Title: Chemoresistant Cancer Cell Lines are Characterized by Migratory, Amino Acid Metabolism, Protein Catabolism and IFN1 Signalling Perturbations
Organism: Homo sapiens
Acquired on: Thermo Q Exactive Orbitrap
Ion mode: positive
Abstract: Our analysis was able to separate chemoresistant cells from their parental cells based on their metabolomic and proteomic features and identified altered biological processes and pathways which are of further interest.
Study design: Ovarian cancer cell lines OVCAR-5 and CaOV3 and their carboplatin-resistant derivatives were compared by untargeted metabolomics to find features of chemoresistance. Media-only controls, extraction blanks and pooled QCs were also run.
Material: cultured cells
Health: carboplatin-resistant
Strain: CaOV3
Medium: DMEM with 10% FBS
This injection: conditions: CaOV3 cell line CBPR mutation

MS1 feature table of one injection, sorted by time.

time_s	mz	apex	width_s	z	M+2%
866	728.9274	1.9e6	13	-	-
866	1110.7167	1.8e6	15	-	-
866	1026.7350	1.8e6	14	-	-
866	812.9090	1.6e6	15	-	-
866	712.7879	1.6e6	15	-	-
866	711.8885	1.5e6	10	-	-
866	1006.7507	1.5e6	14	-	-
866	922.7674	1.4e6	13	-	-
866	754.8055	1.4e6	17	-	-
866	1126.8566	1.2e6	12	-	-
866	114.0665	1.1e6	13	-	-
866	1122.8114	9.2e5	12	-	-
866	919.8211	8.7e5	6	-	-
867	133.0740	5.0e6	14	-	-
867	690.8058	4.8e6	19	1	39
867	774.7887	3.1e6	16	1	44
867	920.7711	3.1e6	15	-	-
867	263.1464	2.4e6	7	-	-
867	128.9667	1.9e6	29	-	-
867	644.9469	1.6e6	18	-	-
867	1090.7308	1.4e6	12	-	-
867	1042.8737	1.2e6	14	-	-
867	610.7683	9.6e5	15	-	-
867	630.8028	9.6e5	15	-	-
867	793.8497	8.9e5	10	-	-
868	706.9469	2.1e6	16	-	-
868	932.8695	1.8e6	9	-	-
868	954.8499	1.4e6	12	-	-
868	835.8391	1.2e6	8	-	-
868	958.8905	9.9e5	12	-	-
868	782.8543	9.8e5	10	-	-
868	247.0168	9.5e5	15	-	-
868	846.8366	8.9e5	15	-	-
869	400.8378	2.8e6	23	-	-
869	858.7702	2.7e6	17	-	-
869	670.8227	2.3e6	20	-	-
869	128.9698	2.2e6	19	-	-
869	132.0938	2.1e6	6	-	-
869	132.0578	1.7e6	7	-	-
869	838.7861	1.4e6	20	-	-
